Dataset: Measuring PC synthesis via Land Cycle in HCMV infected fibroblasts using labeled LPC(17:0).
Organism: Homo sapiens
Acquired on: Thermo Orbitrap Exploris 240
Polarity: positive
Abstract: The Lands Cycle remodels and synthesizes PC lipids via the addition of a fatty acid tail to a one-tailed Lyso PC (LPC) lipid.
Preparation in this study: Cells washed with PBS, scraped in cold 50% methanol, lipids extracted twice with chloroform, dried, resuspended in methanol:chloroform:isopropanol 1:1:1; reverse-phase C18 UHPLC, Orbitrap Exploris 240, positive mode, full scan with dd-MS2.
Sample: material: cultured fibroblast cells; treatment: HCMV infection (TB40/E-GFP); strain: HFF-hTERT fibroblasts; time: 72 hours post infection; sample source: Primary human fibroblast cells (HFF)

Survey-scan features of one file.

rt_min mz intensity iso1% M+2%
4.73 434.2595 9.7e4 - -
4.74 674.3393 4.0e5 41 -
4.74 550.3503 3.5e5 36 -
4.74 303.2319 1.5e5 - -
4.76 636.4237 2.0e5 - -
4.76 634.4077 1.8e5 - -
4.76 614.4842 1.2e5 - -
4.77 526.4313 1.5e5 - -
4.77 367.2844 1.1e5 - -
4.78 372.2897 1.1e5 - -
4.79 433.2561 4.2e5 - -
4.79 611.3425 1.5e5 41 -
4.80 730.4737 8.3e5 39 11
4.80 411.2742 3.3e5 26 -
4.80 337.2010 3.1e5 19 -
4.80 716.4580 2.1e5 34 -
4.80 674.4110 2.0e5 50 18
4.80 451.2666 1.4e5 36 -
4.80 281.1383 1.2e5 - -
4.80 570.4575 1.2e5 - -
4.80 482.4051 1.1e5 - -
4.81 297.0909 3.2e5 23 -
4.81 508.3034 2.9e5 - -
4.81 499.2173 2.8e5 33 -
4.81 673.3169 2.1e5 - -
4.81 455.2382 1.3e5 - -
4.81 512.3946 1.1e5 - -
4.81 430.3892 1.0e5 - -
4.81 648.3859 9.5e4 - -
4.82 530.2857 1.4e5 - -
4.82 666.4341 1.0e5 33 -
4.87 698.4603 2.5e5 40 -
4.87 438.2979 2.1e5 31 -
4.87 662.4394 2.1e5 - -
4.87 510.3553 2.0e5 - -
4.87 344.3159 1.5e5 22 -
4.87 355.2820 1.3e5 - -
4.87 280.2634 1.3e5 - -
4.87 676.3537 9.5e4 - -
4.88 526.3152 1.3e5 - -
4.88 560.4159 1.3e5 31 -
4.91 459.2952 2.3e5 32 -
4.91 482.3606 1.7e5 - -
4.92 652.4451 1.1e5 - -
4.92 716.5519 1.1e5 39 -
4.93 672.5252 1.3e5 39 -
4.94 418.3891 1.6e5 - -
4.98 464.3136 1.3e5 - -
4.98 932.5209 1.2e5 56 -
4.98 287.2369 1.0e5 - -
4.99 305.2475 5.8e5 25 -
4.99 259.2419 2.0e5 23 -
4.99 500.3946 1.5e5 - -
4.99 724.4764 1.4e5 67 -
5.00 750.5587 6.1e5 - -
5.00 628.4993 2.2e5 38 -
5.00 584.4729 1.9e5 - -
5.00 382.4408 1.7e5 - -
5.01 674.4626 2.6e5 53 -
5.01 508.3762 1.1e5 - -
5.02 314.3053 9.6e4 - -
5.02 475.2972 9.6e4 - -
5.04 447.2718 1.2e5 - -
5.04 919.7134 9.6e4 - -
5.06 540.4469 2.2e5 - -
5.06 532.3397 2.2e5 39 -
5.06 637.3051 1.7e5 40 -
5.07 278.2454 1.0e6 21 -
5.07 511.5197 6.5e5 27 -
5.07 654.3317 2.1e5 34 -
5.07 533.5014 1.0e5 - -
5.08 918.7101 1.5e5 - -
5.08 425.2897 1.2e5 - -
5.08 622.4079 1.2e5 - -
5.08 601.4397 9.9e4 80 -
5.09 554.3214 1.1e5 - -
5.09 367.3319 1.0e5 - -
5.09 323.2558 9.9e4 - -
5.12 546.3529 2.7e5 - -
5.12 526.2881 1.8e5 - -
5.12 496.4205 1.7e5 32 -
5.12 326.3053 1.6e5 - -
5.13 336.3261 2.1e5 - -
5.13 557.4134 1.0e5 - -
5.14 504.3058 5.0e5 30 -
5.14 354.3367 2.3e5 39 -
5.14 268.2635 1.6e5 - -
5.14 730.5675 1.4e5 - -
5.14 376.3187 1.0e5 - -
5.15 315.2801 1.0e5 - -
5.16 348.3108 3.7e5 21 -
5.16 452.3946 1.2e5 - -
5.16 378.2664 1.0e5 - -
5.18 379.2626 4.6e5 22 -
5.18 432.4047 2.1e5 - -
5.18 357.2806 1.6e5 - -
5.18 921.7363 1.3e5 54 -
5.18 376.3421 1.3e5 - -
5.18 423.2696 1.3e5 - -
5.18 1015.7128 1.2e5 - -
5.18 373.3108 1.2e5 - -
5.18 369.2403 1.2e5 - -
5.18 686.5407 1.2e5 - -
5.18 458.4012 1.1e5 - -
5.19 374.3071 4.7e5 24 -
5.19 683.5433 3.9e5 42 -
5.19 257.2476 3.7e5 23 -
5.19 273.0910 2.4e5 - -
5.19 239.2369 2.1e5 - -
5.19 642.5160 1.8e5 38 -
5.19 415.2367 1.6e5 - -
5.19 397.2732 1.5e5 - -
5.19 743.5436 1.2e5 - -
5.19 680.4511 1.2e5 - -
5.21 401.2445 2.4e5 21 -
5.21 304.2612 1.9e5 - -
5.21 388.3229 1.2e5 - -
5.22 550.3868 2.7e5 28 -
5.23 343.1694 1.2e5 - -
5.24 347.3156 9.6e4 - -
5.25 612.4624 1.6e5 45 -
5.26 704.4870 2.1e5 45 -
5.26 598.4888 1.6e5 - -
5.26 461.2872 1.1e5 - -
5.28 554.4625 1.7e5 - -
5.28 438.3940 1.1e5 - -
5.29 271.2824 5.5e5 6 -
5.29 439.3054 1.4e5 - -
5.30 303.2894 7.2e5 27 -
5.30 696.4814 2.2e5 - -
5.30 321.1022 1.2e5 - -
5.31 374.2902 2.0e5 - -
5.33 703.5085 9.5e4 121 -
5.34 678.4706 3.1e5 54 -
5.34 391.3418 1.9e5 39 -
5.34 510.4366 1.2e5 - -
5.34 408.3682 1.1e5 - -
5.35 413.3238 6.5e5 22 -
5.35 681.9963 1.0e5 - -
5.36 265.2525 1.3e5 - -
5.36 577.4470 1.1e5 70 -
5.37 283.2631 1.7e5 - -
5.37 281.2451 1.6e5 - -
5.38 466.3293 1.9e5 - -
5.39 637.4681 2.5e5 58 -
5.39 659.4811 2.1e5 76 -
5.39 610.4465 1.4e5 50 -
5.39 669.6166 1.0e5 - -
5.40 356.3270 1.2e5 - -
5.41 722.4972 1.6e5 - -
5.41 487.4469 1.3e5 30 -
5.41 378.3089 9.9e4 - -
5.42 615.4556 2.7e5 74 -
5.42 606.4682 1.7e5 63 -
5.42 327.2894 1.0e5 - -
5.43 367.2819 1.1e5 - -
5.43 369.3476 1.1e5 - -
5.44 567.5730 1.5e5 - -
5.45 593.4422 2.3e5 67 -
5.45 419.2362 1.3e5 - -
5.45 550.2171 1.1e5 - -
5.45 508.3758 9.6e4 - -
5.46 571.4290 2.3e5 52 -
5.46 662.4991 1.5e5 - -
5.46 455.3343 1.5e5 - -
5.46 635.4889 1.4e5 60 -
5.46 439.3396 1.2e5 - -
5.46 498.3839 1.0e5 - -
5.47 685.4355 5.2e5 - -
5.47 398.3627 2.9e5 - -
5.49 650.4391 1.4e5 - -
5.49 415.3419 1.1e5 - -
5.49 497.2846 9.5e4 - -
5.50 475.3030 2.6e5 35 -
5.50 572.4350 1.1e5 - -
5.50 687.4780 1.0e5 - -
5.51 549.4159 2.1e5 69 -
5.51 379.2480 1.5e5 - -
5.51 527.4029 1.3e5 - -
5.52 453.3210 2.2e5 - -
5.52 696.4320 1.1e5 - -
5.52 337.2717 1.0e5 - -
5.53 626.3535 7.4e5 38 -
5.54 339.2869 5.3e5 19 -
5.54 535.2536 2.1e5 30 -
5.54 664.5081 1.9e5 67 -
5.54 360.3239 1.4e5 - -
5.54 493.3135 1.2e5 - -
5.54 528.4072 9.6e4 - -
5.55 710.4473 3.0e5 40 -
5.55 686.4392 2.5e5 - -
5.55 698.5413 1.4e5 - -
5.55 476.4307 1.1e5 - -
5.56 317.3050 2.6e5 22 -
5.56 397.2928 2.0e5 - -
5.56 621.6292 1.9e5 - -
5.56 654.3845 9.8e4 - -
5.56 681.1852 9.6e4 - -
5.57 442.3013 1.2e5 - -
5.57 589.5643 1.0e5 - -
5.58 567.5830 6.1e5 48 -
5.58 552.4021 1.6e5 - -
5.58 693.5307 1.6e5 - -
5.58 342.3368 1.4e5 - -
5.58 442.3891 1.2e5 - -
5.58 493.4286 1.1e5 - -
5.59 368.4252 4.3e5 - -
5.59 946.7409 2.9e5 58 34
5.59 385.4154 2.0e5 40 -
5.59 355.2519 1.9e5 - -
5.59 363.2516 1.4e5 - -
5.59 313.2050 1.0e5 - -
5.59 431.1693 1.0e5 - -
5.61 363.1819 1.6e5 - -
5.61 295.1946 1.3e5 - -
5.61 551.6313 1.0e5 - -
5.62 664.5856 1.9e5 - -
5.62 1248.9502 1.8e5 - -
5.62 369.4287 1.5e5 - -
5.62 551.4346 1.2e5 - -
5.62 1276.9826 1.1e5 - -
5.63 365.3027 3.1e5 - -
5.63 630.4211 2.3e5 - -
5.63 723.0537 1.6e5 - -
5.63 694.4982 1.2e5 - -
5.63 721.4906 1.1e5 - -
5.63 422.2174 1.1e5 - -
5.63 446.3453 1.0e5 - -
5.64 988.5838 9.0e5 66 25
5.64 285.2789 7.2e5 21 -
5.64 343.3207 2.2e5 - -
5.64 450.3044 1.8e5 - -
5.64 613.3946 1.7e5 - -
5.64 578.4178 1.6e5 - -
5.64 366.3061 1.4e5 - -
5.64 714.5141 1.1e5 - -
5.64 443.3894 1.0e5 - -
5.65 742.6366 8.7e5 38 -
5.65 267.2682 8.0e5 19 -
5.65 826.7304 7.9e5 55 -
5.65 747.5920 5.2e5 49 -
5.65 771.5746 4.9e5 - -
5.65 401.3421 4.6e5 - -
5.65 486.4323 4.1e5 30 -
5.65 385.3118 4.1e5 22 -
5.65 404.3733 3.2e5 36 -
5.65 425.3043 3.2e5 - -
5.65 825.7349 3.0e5 - -
5.65 451.3007 2.9e5 - -
5.65 397.2715 2.5e5 - -
5.65 741.6395 2.2e5 - -
5.65 773.5883 2.0e5 - -
5.65 798.7179 2.0e5 - -
5.65 1072.6781 2.0e5 - -
5.65 770.6687 1.9e5 - -
5.65 893.7054 1.9e5 - -
5.65 714.6241 1.8e5 62 -
5.65 993.5385 1.7e5 56 -
5.65 769.5741 1.6e5 - -
5.65 421.3094 1.5e5 - -
5.65 761.6120 1.4e5 - -
5.65 428.2796 1.4e5 - -
5.65 728.6392 1.3e5 - -
5.65 430.3694 1.2e5 - -
5.65 483.2716 1.1e5 - -
5.65 696.6135 9.9e4 - -
5.66 949.7678 5.5e5 53 22
5.66 977.7990 5.1e5 46 -
5.66 921.7364 4.5e5 69 -
5.66 765.6044 4.4e5 37 -
5.66 443.2679 3.7e5 36 -
5.66 406.2975 3.3e5 - -
5.66 449.2848 2.8e5 - -
5.66 1043.7443 2.7e5 82 -
5.66 688.4998 2.3e5 66 -
5.66 249.2578 1.8e5 - -
5.66 449.3407 1.5e5 - -
5.66 466.2583 1.3e5 - -
5.66 485.4360 1.0e5 - -
5.67 707.3975 6.4e5 43 -
5.67 555.2800 5.7e5 34 -
5.67 429.2757 4.4e5 - -
5.67 730.4741 3.4e5 50 -
5.67 444.3853 3.3e5 - -
5.67 744.4896 2.9e5 - -
5.67 416.3541 2.7e5 - -
5.67 734.5331 1.6e5 - -
5.67 490.3166 1.6e5 - -
5.67 703.2139 1.2e5 - -
5.67 400.3414 1.1e5 - -
5.67 424.3086 9.9e4 - -
5.68 310.3105 7.6e5 15 -
5.68 467.3366 2.8e5 - -
5.68 641.5468 2.1e5 - -
5.68 772.5796 1.9e5 - -
5.68 668.5823 1.6e5 - -
5.68 686.6194 1.5e5 - -
5.68 393.2636 1.4e5 - -
5.69 312.3261 3.4e5 - -
5.69 637.5597 1.6e5 - -
5.69 568.4570 1.5e5 - -
5.74 825.6772 3.3e5 45 -
5.74 385.2947 1.6e5 - -
5.74 1125.6897 1.4e5 - -
5.74 507.3289 1.2e5 - -
5.75 402.3214 9.7e5 28 -
5.75 407.2768 1.8e5 - -
5.75 486.4155 1.7e5 - -
5.77 400.1813 1.0e5 - -
5.79 441.3548 1.3e5 - -
5.79 494.3606 1.1e5 - -
5.80 401.3415 7.8e5 26 -
5.80 883.7191 2.9e5 64 -
5.80 587.5478 1.3e5 - -
5.80 423.3235 1.3e5 - -
5.81 748.5490 9.3e5 42 -
5.81 726.6606 4.9e5 66 -
5.81 752.5652 4.1e5 - -
5.81 481.4251 2.5e5 - -
5.81 1343.9300 1.8e5 - -
5.81 480.4409 1.5e5 - -
5.81 761.7132 1.2e5 - -
5.81 504.4330 1.1e5 - -
5.82 336.3262 3.1e5 - -
5.82 394.3467 1.2e5 - -
5.83 659.4471 2.1e5 - -
5.83 941.7608 1.7e5 50 -
5.83 240.2685 1.5e5 - -
5.83 511.3972 1.5e5 - -
5.83 616.4628 1.4e5 - -
5.83 720.2145 1.3e5 - -
5.83 700.8670 1.1e5 - -
5.83 925.2706 1.1e5 - -
5.83 512.5039 1.1e5 - -
5.83 770.5324 1.0e5 - -
5.84 325.3100 2.4e5 - -
5.84 383.3157 2.3e5 - -
5.84 342.3367 1.2e5 - -
5.84 613.5592 9.6e4 - -
5.85 647.5220 3.0e5 40 -
5.85 1133.9045 1.1e5 - -
5.86 472.4075 1.0e5 - -
5.86 926.2692 9.6e4 - -
5.87 481.3522 3.2e5 - -
5.87 503.3342 2.1e5 - -
5.87 631.4155 1.3e5 - -
5.87 407.2790 1.3e5 - -
5.87 582.4725 1.2e5 - -
5.87 422.2174 1.1e5 - -
5.88 613.1824 1.5e5 - -
5.88 675.6324 9.6e4 - -
5.89 1394.7769 1.3e5 - -
5.90 298.3104 9.2e5 28 -
5.90 494.4111 7.0e5 - -
5.90 1009.7673 3.5e5 73 -
5.90 1004.8123 3.2e5 51 -
5.90 953.7058 3.1e5 59 -
5.90 451.3613 3.0e5 - -
5.90 976.7811 2.8e5 - -
5.90 1372.7956 2.3e5 70 -
5.90 719.8792 1.9e5 - -
5.90 758.9092 1.9e5 - -
5.90 490.3892 1.2e5 - -
5.90 712.6451 1.1e5 - -
5.90 747.5373 1.1e5 - -
5.90 1250.9572 1.0e5 - -
5.90 696.6139 1.0e5 - -
5.90 653.6743 9.6e4 - -
5.91 981.7362 4.1e5 45 30
5.91 1070.7577 4.0e5 96 -
5.91 429.2402 2.4e5 - -
5.91 685.5939 1.3e5 - -
5.91 625.6437 1.2e5 - -
5.91 1075.7126 1.2e5 87 -
5.91 664.4819 1.0e5 - -
5.91 504.4039 9.7e4 - -
5.92 803.5428 4.4e5 58 -
5.92 464.3732 4.1e5 40 -
5.92 435.3216 3.9e5 - -
5.92 1191.6969 3.8e5 58 -
5.92 948.7502 1.7e5 - -
5.93 1169.7148 6.5e5 78 23
5.93 798.5883 5.4e5 32 -
5.93 261.1485 2.2e5 - -
5.93 977.7844 2.0e5 - -
5.93 687.4425 1.6e5 - -
5.93 401.3415 1.5e5 - -
5.93 1104.8714 1.4e5 - -
5.93 681.5218 1.1e5 - -
5.93 590.5357 1.1e5 - -
5.93 457.3883 1.0e5 - -
5.93 551.3711 9.8e4 - -
5.94 472.4359 1.9e5 - -
5.94 913.9334 1.3e5 - -
5.94 437.2728 1.2e5 - -
5.94 476.3942 1.1e5 - -
5.95 1356.7999 1.0e6 65 35
5.95 1373.8269 9.0e5 57 30
5.95 700.8866 2.6e5 118 -
5.95 777.2331 1.5e5 68 -
